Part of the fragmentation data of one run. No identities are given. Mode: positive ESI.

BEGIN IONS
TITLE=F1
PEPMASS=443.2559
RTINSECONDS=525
441.344 999
440.217 84
419.179 75
414.845 112
399.219 123
398.854 82
387.334 101
385.306 77
382.815 143
377.262 79
363.714 159
360.245 79
359.235 238
358.140 97
353.226 93
342.829 93
342.237 117
341.224 251
337.195 77
327.895 121
324.386 84
323.215 399
316.216 101
310.852 101
302.085 141
295.190 101
288.952 90
273.026 106
244.935 126
240.908 101
238.906 97
176.918 110
163.070 104
135.112 115
123.110 126
105.004 132
END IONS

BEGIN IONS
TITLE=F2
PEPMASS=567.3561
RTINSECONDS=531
484.724 66
472.826 59
461.323 59
443.793 54
412.066 54
381.310 60
355.236 56
331.148 59
330.163 64
329.163 138
328.154 124
327.150 650
325.820 53
322.861 67
314.186 65
313.171 56
312.183 78
303.213 60
295.101 68
294.937 63
293.909 55
288.185 53
282.905 55
280.196 74
279.181 109
278.825 81
278.173 289
277.171 999
265.249 59
256.219 59
238.199 53
238.095 64
226.942 111
210.182 55
193.211 54
150.095 60
END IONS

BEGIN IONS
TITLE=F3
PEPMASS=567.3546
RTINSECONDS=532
565.382 54
565.273 51
564.446 53
564.365 53
532.319 65
505.333 57
461.793 51
454.754 66
400.846 57
384.810 56
376.116 61
373.266 54
346.725 49
336.794 51
329.160 132
328.156 137
327.701 64
327.151 517
304.874 50
294.933 54
280.190 107
279.184 114
278.170 83
277.170 999
272.195 56
226.949 147
218.143 60
212.919 58
206.079 71
184.093 68
181.037 52
179.963 54
179.920 64
158.959 61
157.138 70
127.112 54
END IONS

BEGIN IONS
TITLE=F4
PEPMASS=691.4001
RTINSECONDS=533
691.400 999
689.535 189
689.387 257
689.128 161
688.499 148
688.397 260
674.539 134
653.738 137
635.372 134
622.101 126
582.248 161
578.520 167
569.775 192
549.481 123
549.327 126
547.543 150
542.775 126
535.394 140
508.261 175
493.779 150
458.324 161
422.324 181
418.864 131
385.229 142
382.865 145
376.343 140
375.032 161
374.262 172
360.273 145
338.724 150
323.881 120
301.207 137
288.938 164
226.946 142
163.029 137
162.915 120
END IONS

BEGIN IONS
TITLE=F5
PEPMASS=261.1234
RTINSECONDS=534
261.125 96
248.149 58
247.124 80
236.951 77
235.121 79
202.078 55
200.100 72
188.065 193
181.029 66
177.063 71
176.062 279
175.057 999
174.050 70
167.012 53
161.041 54
159.011 62
158.052 70
147.063 128
146.054 63
133.049 60
131.024 56
130.998 188
123.119 70
117.081 77
107.017 69
99.982 63
98.979 65
95.863 59
88.949 69
77.921 59
76.909 85
59.014 52
END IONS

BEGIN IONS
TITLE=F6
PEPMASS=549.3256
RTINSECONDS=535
549.323 999
529.331 80
520.355 74
492.317 99
491.317 100
490.305 145
489.305 513
478.835 84
464.785 86
438.200 70
433.247 147
389.016 99
383.917 75
378.190 72
377.185 106
349.181 69
327.222 123
299.136 73
281.133 217
265.066 74
235.130 77
226.074 143
225.070 558
224.097 90
208.061 112
207.059 185
205.080 93
203.134 70
188.089 79
179.064 119
167.064 69
163.070 75
162.063 88
151.074 75
117.068 69
49.897 70
END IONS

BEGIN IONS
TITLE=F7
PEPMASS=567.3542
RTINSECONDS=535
565.390 123
565.354 86
564.400 89
564.369 173
506.357 74
505.315 75
504.359 272
483.381 76
482.795 76
440.735 71
392.224 126
344.207 82
335.841 81
331.177 81
329.146 85
328.155 191
327.151 426
326.133 82
313.170 135
284.171 72
282.918 74
279.173 82
278.171 411
277.169 999
277.099 71
272.197 79
252.072 75
249.156 82
228.224 86
226.947 160
215.986 72
193.115 78
192.935 72
189.215 101
158.961 120
70.939 76
END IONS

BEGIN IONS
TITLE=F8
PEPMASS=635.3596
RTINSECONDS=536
635.361 999
633.470 69
633.400 271
632.394 185
631.393 59
577.379 97
577.362 65
575.339 249
558.747 59
524.250 63
523.257 96
499.350 62
372.237 77
367.166 69
354.225 87
353.230 224
342.240 156
341.234 967
336.216 88
335.215 77
327.165 73
325.154 97
298.057 61
279.084 61
270.092 95
269.094 121
252.092 88
251.082 384
243.931 65
226.944 104
215.066 62
209.078 101
165.174 61
139.114 60
137.101 65
109.075 59
END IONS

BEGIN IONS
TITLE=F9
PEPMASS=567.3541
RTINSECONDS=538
565.371 65
564.364 145
530.453 45
505.348 66
504.350 93
483.370 79
482.370 86
431.179 50
422.234 45
392.232 43
371.242 44
370.271 53
370.241 44
353.151 44
330.172 79
329.670 46
329.174 79
329.149 82
328.153 125
327.152 400
313.173 56
309.161 44
286.175 64
279.181 138
278.173 222
277.169 999
270.174 56
267.991 50
226.945 67
220.925 46
209.114 42
205.787 47
193.021 44
158.958 93
156.060 51
136.039 51
END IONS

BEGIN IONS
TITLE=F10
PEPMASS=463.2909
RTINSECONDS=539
463.292 999
461.430 65
458.235 73
433.764 97
421.254 84
418.841 84
417.275 67
408.235 86
407.227 88
401.157 65
393.170 73
390.893 64
373.128 67
356.827 99
353.229 181
353.173 202
352.177 95
351.167 732
344.835 80
343.403 69
341.089 101
333.952 88
332.036 79
319.184 73
300.135 99
291.256 71
287.011 82
278.918 95
275.956 65
256.251 80
250.102 112
241.168 92
194.122 71
185.003 80
157.043 178
147.110 80
END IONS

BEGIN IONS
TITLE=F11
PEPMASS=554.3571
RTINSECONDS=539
554.356 890
552.350 467
552.235 112
552.025 155
551.338 999
543.877 130
538.320 118
528.796 130
517.296 114
516.098 150
514.274 114
491.313 116
485.057 105
466.859 148
457.762 107
450.164 109
446.239 109
444.770 109
442.754 132
438.833 121
424.256 123
418.885 125
415.128 105
408.702 139
313.132 157
309.161 132
303.670 125
271.280 123
244.124 121
241.061 198
226.950 109
220.925 143
188.103 123
185.071 125
138.025 123
117.085 118
END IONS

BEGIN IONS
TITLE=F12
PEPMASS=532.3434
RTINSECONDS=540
532.343 999
529.363 96
511.365 83
511.140 79
509.208 94
465.305 99
464.293 192
463.288 244
421.315 118
418.987 77
416.475 88
391.192 101
385.372 77
384.826 96
363.721 99
360.194 79
356.414 96
344.887 103
337.213 79
289.195 118
269.090 83
262.920 86
257.957 89
252.912 84
244.938 83
229.152 96
227.088 88
227.054 104
226.949 81
210.107 125
188.092 111
173.068 93
166.083 110
157.118 126
135.821 104
131.071 94
END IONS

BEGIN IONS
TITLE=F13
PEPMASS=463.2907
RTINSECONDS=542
463.288 999
461.351 71
460.302 80
455.454 69
443.307 85
440.522 93
419.268 84
407.243 77
406.280 90
378.809 73
365.305 118
353.178 68
352.168 93
351.170 175
351.124 69
325.217 93
295.106 84
293.957 69
293.160 73
288.016 66
285.036 74
279.074 65
277.103 87
273.089 80
255.233 103
242.080 82
229.085 101
200.118 106
185.011 68
170.106 82
163.090 77
157.046 115
153.056 76
141.051 77
137.059 95
85.972 126
END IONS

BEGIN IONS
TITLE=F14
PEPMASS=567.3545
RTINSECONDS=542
565.381 168
546.841 183
535.854 160
529.127 204
463.303 142
459.824 142
412.316 163
393.217 152
385.138 186
367.833 137
365.088 152
340.869 137
329.161 243
328.152 134
327.149 514
313.217 142
313.167 212
297.055 134
292.918 191
290.052 139
284.171 152
280.201 139
279.189 478
278.197 194
278.173 245
277.168 999
273.197 201
258.757 155
244.167 165
233.945 155
226.944 581
179.067 163
158.957 256
156.045 204
123.853 142
107.935 160
END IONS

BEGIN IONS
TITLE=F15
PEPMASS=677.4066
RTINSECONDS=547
677.406 999
675.443 86
674.750 40
674.441 65
639.435 35
638.535 42
618.390 85
617.386 122
611.844 35
568.598 36
565.283 41
537.508 32
508.288 32
505.807 32
505.262 112
475.797 33
430.007 32
423.190 61
411.356 32
391.236 32
353.148 39
346.810 33
330.241 37
329.244 33
328.836 33
328.230 36
315.149 33
314.203 33
312.221 34
298.091 41
297.091 37
279.077 32
251.838 32
228.128 33
193.081 37
184.887 32
END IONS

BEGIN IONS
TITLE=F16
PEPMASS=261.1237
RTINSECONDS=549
261.124 95
248.118 54
241.922 64
231.094 53
211.146 58
207.076 51
205.100 51
202.084 72
201.101 53
190.072 56
189.070 162
188.064 208
187.053 60
177.024 58
176.062 206
175.058 999
174.051 58
173.074 51
172.068 63
171.838 70
162.050 57
161.039 64
160.069 67
147.062 230
146.055 155
141.888 72
136.982 54
132.957 57
128.049 53
119.072 58
118.060 59
116.989 66
106.075 59
93.056 59
85.080 79
56.913 57
END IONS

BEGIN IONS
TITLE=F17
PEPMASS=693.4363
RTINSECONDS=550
693.435 999
691.421 73
690.403 95
668.457 54
667.115 50
631.108 47
630.448 51
608.441 46
607.444 46
565.122 47
557.244 51
556.000 79
555.133 55
552.481 52
551.492 143
551.371 48
536.960 46
535.596 56
505.340 93
501.415 50
478.321 46
477.317 56
466.846 62
455.182 56
397.841 54
359.236 92
349.155 67
337.108 55
329.226 48
324.219 54
323.220 45
288.904 61
282.266 56
279.207 52
261.155 56
211.088 90
END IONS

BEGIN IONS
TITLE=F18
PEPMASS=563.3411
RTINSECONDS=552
563.341 999
560.379 187
504.320 160
503.316 207
501.362 81
500.353 144
468.799 91
451.215 172
416.150 87
388.232 88
374.251 88
329.233 85
327.149 103
315.223 93
279.072 84
277.166 249
266.171 111
260.161 83
260.128 83
239.081 137
238.967 96
236.126 107
226.946 321
226.078 81
223.088 150
220.929 125
219.052 138
199.092 110
198.077 127
197.074 333
183.168 92
170.833 89
165.845 85
158.957 120
137.051 80
133.060 83
END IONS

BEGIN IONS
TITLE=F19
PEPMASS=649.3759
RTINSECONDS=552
649.375 938
647.413 999
646.414 540
646.354 151
616.853 196
591.381 288
590.385 218
589.348 325
587.392 151
586.619 151
586.391 434
583.359 187
559.914 313
536.283 185
490.795 151
465.206 160
445.263 154
420.835 207
420.344 162
408.199 187
343.238 182
341.225 157
308.901 171
283.107 274
280.143 160
262.138 269
259.948 171
235.130 160
231.070 174
226.943 285
223.088 422
207.128 213
205.081 246
200.946 168
178.838 171
97.114 151
END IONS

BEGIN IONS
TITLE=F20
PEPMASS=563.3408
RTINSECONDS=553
563.342 999
561.383 546
561.307 161
560.376 699
503.322 143
502.374 118
501.361 173
500.358 497
498.191 116
464.344 133
451.217 147
449.259 171
448.253 167
424.211 118
388.232 243
356.234 116
335.087 120
313.164 133
309.208 130
288.915 194
277.172 448
261.154 120
257.098 198
254.133 334
239.085 126
236.121 218
233.817 124
227.084 124
226.946 292
220.926 194
207.131 124
198.082 212
197.076 791
189.013 157
158.958 177
119.080 118
END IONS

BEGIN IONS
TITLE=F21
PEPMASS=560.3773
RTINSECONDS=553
560.377 999
558.430 116
558.364 479
557.426 178
501.359 180
500.361 270
477.300 97
477.109 64
466.850 73
451.213 95
450.805 71
449.251 139
448.249 248
447.251 65
446.237 97
391.204 70
388.235 240
386.215 135
335.118 64
308.904 177
305.167 107
303.146 63
288.913 67
279.076 126
254.131 145
252.119 73
236.123 143
234.100 117
225.074 64
197.075 127
190.113 123
175.065 77
173.081 64
169.083 75
153.053 67
63.078 65
END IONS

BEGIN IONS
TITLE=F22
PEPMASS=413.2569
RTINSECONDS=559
413.258 688
398.842 90
395.306 91
383.410 77
380.185 72
358.859 88
342.155 82
334.120 72
319.145 82
310.130 91
303.147 77
302.139 514
301.133 999
301.083 63
300.990 71
299.184 84
252.814 66
223.201 94
219.909 80
217.855 65
198.010 91
195.007 69
192.022 81
191.017 71
190.023 90
189.009 772
186.809 88
173.957 72
172.005 72
171.001 189
166.909 62
166.799 68
140.954 162
130.928 108
129.942 84
98.987 82
END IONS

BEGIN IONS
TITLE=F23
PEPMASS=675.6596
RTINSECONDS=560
660.468 88
541.320 79
537.479 110
514.423 77
478.326 85
473.830 81
415.256 78
413.252 152
404.906 85
391.267 281
391.180 95
339.335 349
338.332 999
338.237 96
338.103 90
335.211 83
323.319 77
321.305 131
305.166 120
303.299 122
292.176 106
282.267 77
268.256 156
261.242 78
254.239 92
242.919 85
241.220 78
240.223 83
234.222 77
233.228 75
207.208 75
166.096 75
149.129 173
142.159 83
137.129 79
122.024 77
END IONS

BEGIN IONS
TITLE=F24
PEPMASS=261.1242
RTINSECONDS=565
261.125 294
249.850 44
249.118 78
248.130 118
247.119 40
242.157 54
216.132 80
214.119 64
206.916 55
189.069 179
188.063 127
187.087 72
187.052 68
181.090 71
176.063 170
175.058 999
159.061 65
151.110 73
147.062 303
146.055 89
144.901 66
130.059 68
120.044 97
116.849 71
79.990 73
75.094 64
57.975 68
END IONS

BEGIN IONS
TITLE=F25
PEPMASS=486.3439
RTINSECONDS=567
486.343 999
376.223 40
375.224 119
374.218 568
340.854 25
323.218 35
264.102 52
262.094 81
244.082 37
212.919 25
181.085 23
117.111 23
END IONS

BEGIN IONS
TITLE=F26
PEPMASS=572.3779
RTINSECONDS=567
572.378 999
570.321 39
512.357 110
465.180 38
461.283 72
460.256 150
429.759 37
418.417 39
417.242 39
405.147 36
401.246 37
400.232 184
360.172 38
354.382 42
346.847 37
343.190 41
332.215 43
331.221 37
329.175 60
328.151 38
322.871 37
317.175 43
313.168 36
304.051 43
301.193 38
297.902 35
268.149 53
267.128 40
266.132 182
260.035 39
248.122 183
230.112 35
220.134 37
203.121 46
202.115 54
156.095 46
END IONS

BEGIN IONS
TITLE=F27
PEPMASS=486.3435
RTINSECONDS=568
486.342 999
484.351 124
484.247 60
483.455 85
457.069 56
447.341 63
446.327 80
445.315 115
438.812 60
429.331 82
421.348 63
420.817 66
394.804 77
375.223 290
374.219 438
350.874 78
342.862 78
324.859 58
304.117 66
277.209 88
276.118 89
262.095 155
260.921 66
258.139 85
248.027 66
244.086 74
240.913 136
226.952 100
222.910 83
220.928 74
216.916 75
215.139 83
181.040 78
176.120 89
126.931 78
122.092 71
END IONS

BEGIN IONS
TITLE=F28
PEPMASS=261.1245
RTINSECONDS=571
259.123 57
249.121 54
246.938 62
246.107 127
245.116 48
233.106 60
228.017 69
222.124 56
218.922 47
202.970 49
202.078 58
190.075 61
189.073 119
188.064 178
187.054 50
177.064 69
176.059 179
175.058 999
172.065 61
171.059 65
163.194 85
162.055 74
158.059 71
147.061 207
146.048 68
129.840 54
104.047 61
81.018 47
66.954 63
45.067 69
END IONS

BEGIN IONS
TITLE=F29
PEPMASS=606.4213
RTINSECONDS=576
604.721 96
603.888 83
575.377 79
560.253 79
548.400 83
547.424 100
547.236 83
546.397 197
435.283 81
434.276 388
425.342 87
414.387 81
388.279 76
324.158 100
323.162 325
322.156 999
305.145 132
304.148 188
277.156 121
276.152 177
268.089 75
262.133 128
248.726 76
235.131 109
228.249 93
226.946 152
200.947 125
190.130 79
189.231 88
188.051 80
165.824 85
163.085 87
147.110 88
129.985 76
113.127 87
88.967 76
END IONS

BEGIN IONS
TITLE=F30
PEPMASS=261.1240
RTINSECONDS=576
261.122 259
248.119 64
246.088 69
245.116 67
238.952 87
235.103 105
234.112 87
232.918 90
224.141 62
205.100 87
202.081 96
189.079 113
188.062 147
187.076 81
187.051 96
178.081 92
177.917 66
177.060 78
176.060 323
176.027 66
175.058 999
174.048 97
172.068 74
162.049 87
147.064 183
146.056 168
145.067 69
133.053 64
118.062 106
105.926 80
104.049 101
103.049 128
76.974 74
52.894 115
END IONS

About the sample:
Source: Pseudomonas aeruginosa
Instrument: maXis
Run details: extract: crude extract; method: maXis; strain: clinical isolate
Project: Pseudomonas aeruginosa clinic isolates crude extraction Dataset
